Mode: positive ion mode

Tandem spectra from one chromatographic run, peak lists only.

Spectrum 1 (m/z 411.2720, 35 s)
30-100%:
70.0688, 84.0828, 110.0704, 130.0895, 144.0762, 154.1280, 217.1596, 219.1862
5-30%:
84.0446, 96.0829, 116.0733, 129.1090, 139.1256, 155.1307, 171.1565, 199.1176, 199.1521, 215.1477, 221.1048, 227.1440, 314.2067, 327.2281

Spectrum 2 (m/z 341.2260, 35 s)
30-100%:
70.0696, 84.0846, 110.0769, 111.0831, 127.0916, 129.1060, 130.0915
5-30%:
81.0371, 86.1025, 93.0767, 116.0714, 120.0758, 129.0954, 139.0923, 154.1283, 162.1070, 163.0933, 165.1052, 173.1100, 244.1785, 299.1823, 324.2722

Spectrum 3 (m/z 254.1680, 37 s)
30-100%:
125.0755, 167.1235, 195.1190
5-30%:
98.0644, 122.1019, 154.0796, 168.1266, 196.1220
0-5%:
97.0787, 99.0689, 107.0749, 123.1008, 126.0790, 150.0988, 153.0710, 165.0704, 166.1388, 193.1020, 194.1327

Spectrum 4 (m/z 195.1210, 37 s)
30-100%:
70.0694, 97.0788, 98.0635, 125.0748, 195.1174
5-30%:
77.0411, 80.0539, 84.0836, 87.0649, 91.0584, 99.0695, 106.0657, 109.0768, 110.0772, 122.0865, 122.1018, 124.1126, 126.0776, 137.1116, 150.0855, 154.0810, 167.1287

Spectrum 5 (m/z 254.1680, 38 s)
30-100%:
98.0645, 125.0760, 167.1242, 195.1199
5-30%:
70.0689, 99.0696, 122.1013, 126.0783, 154.0789, 168.1273, 196.1221
0-5%:
71.0716, 80.0538, 91.0599, 93.0726, 97.0804, 105.0736, 121.0708, 123.0965, 153.0727, 166.1385, 194.1362

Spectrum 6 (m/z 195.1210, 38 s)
30-100%:
70.0691, 91.0586, 98.0652, 125.0753
5-30%:
71.0721, 80.0544, 95.0586, 109.0810, 110.0765, 112.1174, 122.0976, 123.0985, 136.1059, 137.0765, 138.1192, 146.0735, 150.0959, 151.1257, 153.0772, 154.0801, 167.1236, 195.1202

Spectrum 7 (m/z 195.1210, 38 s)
30-100%:
70.0681, 91.0587, 98.0642, 122.0995, 125.0737, 138.1128, 154.0755
5-30%:
80.0536, 90.0354, 93.0493, 95.0648, 97.0809, 109.0820, 119.0759, 122.0703, 123.0951, 124.0992, 127.0787, 127.9543, 138.1247, 145.0874, 167.1233

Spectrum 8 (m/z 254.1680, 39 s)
30-100%:
98.0643, 125.0764, 167.1240, 195.1201
5-30%:
70.0685, 97.0810, 99.0692, 122.1013, 126.0793, 154.0782, 196.1224
0-5%:
80.0530, 82.0697, 91.0570, 103.0581, 105.0753, 123.1004, 137.1118, 153.0728, 165.0700, 168.1281, 194.1344

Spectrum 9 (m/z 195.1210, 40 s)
30-100%:
70.0688, 91.0571, 97.0778, 98.0635, 122.0993, 123.0897, 125.0750, 137.1131, 138.1149, 195.1204
5-30%:
80.0593, 82.0703, 86.0608, 94.0633, 105.0726, 108.0847, 110.0784, 129.0854, 154.0745, 167.0771, 167.1237, 181.0969

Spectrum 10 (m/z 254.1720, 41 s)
30-100%:
98.0644, 125.0757, 167.1239, 195.1198
5-30%:
70.0689, 97.0802, 122.1006, 126.0791, 154.0795, 168.1270, 196.1224
0-5%:
77.0425, 80.0536, 99.0681, 103.0606, 105.0742, 121.0696, 123.0984, 153.0701, 166.1402, 193.1063, 194.1358

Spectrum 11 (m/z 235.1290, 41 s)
30-100%:
110.0759
5-30%:
70.0695, 81.0482, 82.0570, 83.0640, 93.0487, 111.0783, 162.1082
0-5%:
95.0648, 98.0638, 103.0596, 118.0694, 119.0769, 121.0452, 121.0853, 135.0966, 136.1050, 137.0756, 149.1121, 154.0768, 217.1180, 235.1264

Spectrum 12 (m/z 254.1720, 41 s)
30-100%:
98.0645, 125.0758, 167.1241, 195.1199
5-30%:
70.0686, 97.0811, 99.0700, 122.1015, 154.0791, 168.1270, 196.1230
0-5%:
71.0726, 80.0530, 82.0693, 91.0589, 103.0584, 105.0747, 123.0956, 126.0797, 137.0788, 166.1390, 194.1376

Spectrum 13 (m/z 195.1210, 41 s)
30-100%:
70.0693, 91.0590, 98.0646, 154.0814
5-30%:
65.0421, 80.0561, 81.0325, 81.0515, 84.0654, 93.0613, 94.0710, 103.0591, 120.0857, 125.0750, 126.0765, 130.0672, 137.1015, 137.1174, 168.1256, 170.1045, 182.0970, 195.1182

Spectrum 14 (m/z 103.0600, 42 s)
30-100%:
77.0427, 103.0600
5-30%:
74.0186, 86.0184
0-5%:
75.0313

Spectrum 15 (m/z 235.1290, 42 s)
30-100%:
110.0754
5-30%:
70.0694, 81.0479, 82.0568, 83.0642, 93.0492, 111.0796, 118.0700, 119.0780, 162.1082
0-5%:
84.0664, 91.0602, 95.0636, 103.0582, 120.0829, 121.0431, 121.0798, 137.0749, 146.0652, 149.1147, 154.0785, 235.1280

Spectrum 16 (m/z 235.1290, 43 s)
30-100%:
110.0758
5-30%:
70.0701, 81.0497, 82.0562, 83.0641, 93.0490, 111.0781, 118.0707, 119.0774, 162.1090
0-5%:
91.0582, 94.0647, 95.0661, 120.0851, 121.0442, 121.0946, 128.0550, 146.0659, 149.0790, 154.0776, 190.1323, 235.1271

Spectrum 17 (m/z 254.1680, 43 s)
30-100%:
70.0693, 98.0637, 125.0759, 167.1244, 195.1207
5-30%:
97.0800, 103.0594, 105.0735, 122.1018, 123.0989, 150.0980, 154.0790, 168.1254, 196.1232
0-5%:
77.0444, 91.0564, 99.0685, 110.0883, 121.0725, 126.0834, 193.1063, 194.1393

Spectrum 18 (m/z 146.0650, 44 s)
30-100%:
91.0584
5-30%:
77.0419, 78.0457, 89.0407, 90.0498, 92.0605, 103.0565, 104.0616, 117.0639, 118.0691
0-5%:
65.0368, 65.0431, 84.0846, 93.0698, 93.0781, 116.0605, 119.0535, 123.0745, 132.0825, 135.0616, 144.0812

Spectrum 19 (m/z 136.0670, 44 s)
30-100%:
92.0286, 119.0399
5-30%:
91.0589, 94.0439, 120.0418, 136.0671
0-5%:
65.0177, 67.0327, 77.0181, 77.0433, 93.0290, 93.0466, 107.0549, 109.0552

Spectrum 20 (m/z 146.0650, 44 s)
30-100%:
91.0582, 117.0613
5-30%:
77.0424, 78.0458, 89.0415, 90.0506, 92.0613, 104.0629, 118.0687, 144.0821
0-5%:
52.0288, 65.0434, 90.0439, 92.1284, 93.0742, 101.0458, 103.0592, 107.0777, 116.0599, 119.0500, 128.0613, 146.0644

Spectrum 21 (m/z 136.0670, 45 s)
30-100%:
92.0286, 119.0399
5-30%:
91.0581, 93.0495, 94.0439, 120.0414, 136.0668
0-5%:
65.0178, 65.0414, 67.0333, 77.0163, 77.0419, 82.0444, 92.0588, 93.0318, 107.0534, 109.0549

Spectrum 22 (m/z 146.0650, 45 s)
30-100%:
91.0584
5-30%:
65.0416, 77.0424, 78.0451, 89.0420, 90.0497, 92.0613, 103.0575, 104.0607, 116.0600, 117.0622, 118.0698, 128.0542
0-5%:
66.0463, 78.0376, 93.0759, 101.0396, 108.0528, 114.8403, 119.0734, 119.9087, 144.0797

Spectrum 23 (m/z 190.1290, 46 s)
30-100%:
91.0580, 116.0624, 118.0695, 119.0753, 144.0827
5-30%:
90.0471, 92.0606, 103.0577, 115.0589, 117.0618, 142.0669, 143.0750, 145.0898, 146.0648, 147.0648
0-5%:
77.0417, 89.0441, 104.0531, 120.0770, 128.0595, 130.0730, 151.0593

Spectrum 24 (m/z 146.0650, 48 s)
30-100%:
91.0580, 117.0622
5-30%:
77.0420, 78.0438, 89.0433, 90.0501, 92.0626, 103.0583, 104.0603, 118.0680
0-5%:
65.0396, 65.0493, 75.0216, 79.0481, 79.0573, 101.0416, 115.0565, 116.0629, 128.0586, 129.0549, 143.0751, 144.0854

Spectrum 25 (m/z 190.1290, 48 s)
30-100%:
91.0583, 92.0604, 116.0626, 117.0648, 118.0683, 119.0746, 144.0840
5-30%:
77.0410, 89.0450, 90.0466, 93.0729, 103.0589, 104.0553, 105.0728, 115.0586, 120.0814, 128.0560, 129.0598, 142.0689, 143.0759, 145.0872, 146.0643

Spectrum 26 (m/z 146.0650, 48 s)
30-100%:
91.0582, 117.0630
5-30%:
65.0435, 77.0433, 78.0447, 89.0420, 90.0504, 92.0616, 103.0547, 104.0604, 116.0602, 118.0680, 144.0817
0-5%:
76.0362, 79.0581, 93.0734, 108.0500, 115.0579, 119.0780, 128.0571, 129.0567, 146.0680

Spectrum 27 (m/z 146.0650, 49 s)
30-100%:
91.0582, 117.0625
5-30%:
65.0422, 77.0429, 78.0463, 89.0423, 90.0508, 92.0612, 103.0582, 104.0609, 116.0605, 118.0690
0-5%:
92.0292, 102.0418, 102.0511, 115.0583, 119.0688, 128.0614, 130.0720, 144.0781, 146.0676

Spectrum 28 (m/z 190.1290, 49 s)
30-100%:
91.0584, 116.0621, 118.0692, 119.0755, 144.0842
5-30%:
77.0428, 90.0465, 92.0622, 103.0586, 104.0562, 115.0577, 117.0626, 120.0827, 128.0663, 143.0732, 145.0902
0-5%:
89.0424, 93.0690, 105.0738, 129.0566, 130.0714, 156.0834

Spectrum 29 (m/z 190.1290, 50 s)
30-100%:
91.0579, 116.0614, 118.0687, 119.0753
5-30%:
77.0435, 90.0471, 92.0626, 103.0601, 104.0532, 115.0578, 117.0630, 120.0821, 143.0737, 144.0843, 145.0889
0-5%:
78.0457, 89.0439, 93.0741, 105.0736, 130.0701, 142.0709, 156.0892

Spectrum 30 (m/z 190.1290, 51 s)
30-100%:
91.0578, 116.0626, 118.0690, 119.0752, 144.0824
5-30%:
77.0430, 92.0620, 103.0585, 104.0536, 115.0579, 117.0606, 120.0826, 143.0747, 156.0868
0-5%:
79.0584, 90.0484, 105.0732, 128.0656, 130.0706, 142.0718, 146.0633, 157.0916

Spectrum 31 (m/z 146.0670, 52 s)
30-100%:
77.0420, 91.0583
5-30%:
65.0408, 78.0455, 89.0426, 90.0494, 92.0607, 103.0582, 117.0631, 118.0688, 146.0649
0-5%:
75.0210, 93.0745, 101.0434, 102.0424, 104.0517, 104.0639, 116.0604, 119.0752, 128.0567, 143.0708, 144.0816

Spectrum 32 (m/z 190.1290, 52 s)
30-100%:
91.0584, 116.0606, 118.0687, 119.0750
5-30%:
77.0434, 90.0459, 92.0612, 103.0556, 104.0533, 115.0583, 117.0637, 120.0784, 143.0755, 144.0844
0-5%:
79.0572, 105.0791, 120.0908, 128.0515, 142.0647, 145.0889, 156.0851, 157.0928

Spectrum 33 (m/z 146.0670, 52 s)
30-100%:
91.0581
5-30%:
77.0427, 78.0456, 89.0420, 90.0497, 92.0620, 104.0604, 117.0618, 118.0692, 146.0640
0-5%:
65.0418, 74.0177, 93.0759, 101.0441, 102.0500, 103.0579, 115.0548, 116.0624, 128.0523, 129.0586, 130.0692, 144.0820

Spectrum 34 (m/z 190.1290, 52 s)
30-100%:
91.0578, 116.0625, 118.0701, 119.0759
5-30%:
77.0419, 92.0625, 103.0584, 104.0545, 115.0608, 117.0637, 120.0816, 128.0651, 130.0719, 132.0919, 143.0742, 144.0843, 156.0824, 157.0936
0-5%:
90.0484, 105.0743, 129.0560, 145.0850

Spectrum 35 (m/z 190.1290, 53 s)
30-100%:
116.0611, 118.0693, 119.0765
5-30%:
77.0414, 90.0495, 91.0576, 92.0616, 93.0685, 103.0585, 104.0573, 115.0574, 117.0646, 120.0831, 143.0750, 144.0829
0-5%:
78.0492, 89.0410, 105.0732, 128.0639, 146.0653, 156.0867, 157.0963

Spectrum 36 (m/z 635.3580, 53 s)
30-100%:
217.1255, 314.1796
5-30%:
70.0686, 86.1008, 126.0579, 218.1272, 296.1694, 315.1805
0-5%:
84.0491, 98.0658, 116.0779, 130.0582, 136.0791, 167.1247, 181.1035, 183.1566, 195.1180, 199.1149, 207.1077, 209.0996, 211.1511, 213.1247

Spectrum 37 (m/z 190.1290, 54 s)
30-100%:
91.0577, 116.0609, 118.0696, 119.0756
5-30%:
77.0412, 79.0577, 89.0411, 90.0473, 92.0623, 103.0579, 104.0537, 104.0680, 115.0605, 117.0646, 120.0834, 130.0720, 143.0746, 144.0832
0-5%:
105.0741, 128.0632, 142.0685, 145.0891

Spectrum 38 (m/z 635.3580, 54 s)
30-100%:
217.1255, 314.1802
5-30%:
70.0692, 86.1018, 126.0599, 218.1266, 296.1713, 315.1869
0-5%:
98.0639, 120.0683, 136.0763, 167.1223, 171.1256, 181.1035, 183.1551, 195.1205, 199.1126, 209.0995, 211.1500, 213.1244

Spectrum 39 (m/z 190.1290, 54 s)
30-100%:
91.0585, 118.0694, 119.0751
5-30%:
77.0427, 92.0618, 103.0597, 104.0530, 104.0670, 105.0750, 115.0574, 116.0629, 117.0626, 120.0812, 143.0750, 144.0830
0-5%:
79.0595, 90.0441, 102.0522, 128.0597, 130.0700, 145.0905, 156.0869

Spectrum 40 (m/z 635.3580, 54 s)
30-100%:
217.1259, 314.1805
5-30%:
70.0688, 86.1004, 126.0597, 199.1141, 218.1293, 296.1682, 315.1794
0-5%:
98.0641, 116.0749, 136.0813, 167.1245, 171.1194, 181.1031, 183.1566, 195.1191, 207.1044, 209.1012, 211.1472, 294.1899, 297.1714

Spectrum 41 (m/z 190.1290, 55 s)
30-100%:
91.0584, 118.0691, 119.0755
5-30%:
77.0421, 90.0451, 92.0622, 103.0590, 104.0515, 115.0593, 116.0631, 117.0639, 143.0704, 144.0850
0-5%:
78.0446, 79.0586, 104.0666, 105.0755, 120.0827, 129.0585, 130.0691, 142.0651, 146.0649

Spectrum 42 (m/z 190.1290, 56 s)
30-100%:
91.0584, 118.0700, 119.0753
5-30%:
77.0420, 92.0628, 103.0580, 104.0530, 105.0760, 115.0582, 116.0620, 117.0629, 120.0850, 143.0770, 144.0835, 145.0827, 156.0846
0-5%:
79.0575, 89.0416, 93.0619, 104.0646, 120.0746, 130.0641

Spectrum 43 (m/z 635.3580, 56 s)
30-100%:
217.1254, 314.1798
5-30%:
70.0692, 86.1002, 126.0583, 195.1191, 199.1113, 218.1283, 315.1824
0-5%:
71.0700, 98.0643, 167.1237, 171.1229, 181.1029, 183.1556, 184.2125, 207.1109, 209.0972, 219.1274, 276.1771, 294.1911, 296.1691

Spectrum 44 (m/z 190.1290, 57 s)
30-100%:
91.0567, 118.0693, 119.0762
5-30%:
77.0431, 92.0627, 103.0590, 104.0542, 105.0751, 115.0597, 116.0618, 117.0619, 120.0831, 128.0646, 143.0726, 144.0847, 156.0855
0-5%:
90.0495, 104.0625, 129.0603, 130.0725, 148.0430, 158.0607

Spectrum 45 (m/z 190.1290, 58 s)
30-100%:
91.0589, 118.0688, 119.0755
5-30%:
77.0430, 79.0581, 90.0509, 92.0639, 103.0578, 104.0523, 105.0730, 115.0593, 116.0629, 117.0614, 120.0838, 143.0719, 144.0836, 156.0750
0-5%:
93.0754, 104.0658, 128.0644, 149.0790, 163.0553

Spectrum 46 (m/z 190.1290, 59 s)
30-100%:
91.0579, 118.0695, 119.0757, 144.0845
5-30%:
77.0413, 79.0575, 89.0419, 90.0491, 92.0602, 93.0719, 103.0589, 104.0572, 115.0619, 116.0617, 117.0535, 117.0605, 117.0672, 120.0859, 128.0606, 143.0758, 156.0885, 170.0935

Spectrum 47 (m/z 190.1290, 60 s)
30-100%:
91.0582, 118.0698, 119.0761
5-30%:
77.0410, 92.0615, 103.0590, 104.0543, 115.0585, 116.0626, 117.0611, 120.0842, 143.0737, 144.0831
0-5%:
79.0564, 89.0448, 93.0599, 104.0651, 105.0727, 130.0715, 132.0897, 156.0874, 172.0451

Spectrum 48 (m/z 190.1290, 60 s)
30-100%:
91.0588, 118.0690, 119.0751
5-30%:
77.0431, 89.0436, 92.0631, 103.0593, 104.0544, 105.0730, 109.0533, 115.0580, 116.0626, 117.0608, 120.0805, 128.0682, 130.0673, 144.0807
0-5%:
79.0584, 90.0482, 120.0886, 145.0963, 151.0584

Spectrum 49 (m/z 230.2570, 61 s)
30-100%:
91.0576, 103.0577, 120.0831, 125.0764, 130.0702, 143.0769, 155.0767, 181.1004, 230.2544
5-30%:
77.0408, 83.0900, 84.0455, 118.0712, 129.0726, 132.0660, 132.0858, 142.0744, 144.0821, 158.1000, 160.0904, 167.0798, 212.2467

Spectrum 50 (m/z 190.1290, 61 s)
30-100%:
118.0688, 119.0767
5-30%:
77.0430, 91.0588, 103.0593, 104.0557, 105.0716, 115.0576, 116.0618, 117.0635, 120.0840, 130.0740, 144.0835, 156.0866
0-5%:
89.0421, 92.0622, 93.0709, 104.0675, 134.1046, 143.0670, 145.0910, 163.0582

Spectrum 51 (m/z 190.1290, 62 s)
30-100%:
91.0582, 118.0693, 119.0751
5-30%:
77.0438, 79.0584, 92.0624, 103.0585, 104.0580, 105.0723, 115.0562, 116.0601, 117.0640, 120.0830, 128.0639, 143.0751, 144.0838, 156.0862
0-5%:
89.0455, 108.0823, 130.0662, 145.0923, 151.0597

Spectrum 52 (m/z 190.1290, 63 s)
30-100%:
91.0576, 118.0694, 119.0771
5-30%:
77.0412, 89.0433, 92.0618, 103.0600, 104.0564, 105.0760, 115.0555, 116.0573, 117.0670, 120.0826, 130.0724, 144.0831, 156.0859
0-5%:
79.0566, 104.0713, 128.0646, 143.0773, 163.0587, 165.0769

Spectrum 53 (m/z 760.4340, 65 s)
30-100%:
136.0808, 140.1117, 185.1347
5-30%:
70.0686, 84.0474, 86.0995, 91.0591, 102.0589, 115.0911, 141.1155, 182.1230, 186.1368, 198.1284, 202.0929, 226.1269, 249.1648, 286.1364, 296.1689, 503.2696, 536.3818
0-5%:
167.1236, 247.1161

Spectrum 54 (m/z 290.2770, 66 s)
30-100%:
88.0794, 242.2556
5-30%:
118.0905, 243.2584
0-5%:
74.0653, 89.0827, 91.0592, 103.0560, 104.0565, 108.0954, 117.0672, 119.0788, 122.0863, 130.0706, 132.0509, 146.0854, 146.1035, 158.0643, 159.0700, 161.1039, 272.2703, 290.2753

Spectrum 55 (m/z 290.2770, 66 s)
30-100%:
88.0797, 242.2561
5-30%:
118.0902, 130.0691, 243.2597
0-5%:
74.0647, 89.0824, 91.0583, 103.0573, 105.0746, 107.0521, 119.0762, 119.0934, 120.0861, 122.0880, 129.0729, 132.0530, 132.0853, 146.1019, 149.1177, 158.0661, 272.2685

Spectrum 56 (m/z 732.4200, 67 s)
30-100%:
84.0487, 102.0593, 115.0909, 136.0807, 226.1260
5-30%:
70.0688, 86.1005, 91.0576, 119.0537, 137.0822, 141.1064, 198.1302, 203.1073, 231.1055, 246.1287, 247.1141, 249.1673, 254.2554, 260.1472, 389.1914, 523.2692, 620.3207

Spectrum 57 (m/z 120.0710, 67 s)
30-100%:
77.0421, 91.0583, 103.0579
5-30%:
78.0452, 92.0599, 104.0620, 117.0595, 118.0697
0-5%:
66.0499, 76.0378, 78.0323, 80.0536, 89.1018, 93.0598, 93.0747, 94.0735, 101.0400, 102.0487, 106.0683, 108.0848

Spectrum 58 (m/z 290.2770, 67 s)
30-100%:
88.0798, 242.2554
5-30%:
89.0828, 118.0904, 130.0706, 243.2590
0-5%:
74.0636, 91.0578, 103.0583, 105.0741, 115.0600, 119.0779, 119.0948, 120.0837, 121.0703, 128.0674, 129.0754, 131.0685, 146.0997, 148.1194, 158.0667, 272.2701

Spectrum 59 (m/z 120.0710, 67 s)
30-100%:
77.0419, 91.0586, 103.0585
5-30%:
92.0605, 102.0493
0-5%:
65.0405, 74.0205, 78.0392, 78.0473, 80.0547, 92.0490, 93.0546, 93.0746, 104.0566, 106.0706, 107.0754, 117.0607, 118.0689

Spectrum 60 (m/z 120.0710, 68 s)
30-100%:
77.0420, 91.0579, 103.0583
5-30%:
78.0458, 92.0592, 102.0516, 104.0602, 118.0675
0-5%:
66.0205, 90.0462, 93.0538, 93.0744, 101.0398, 105.0588, 106.0683, 107.0755, 117.0629
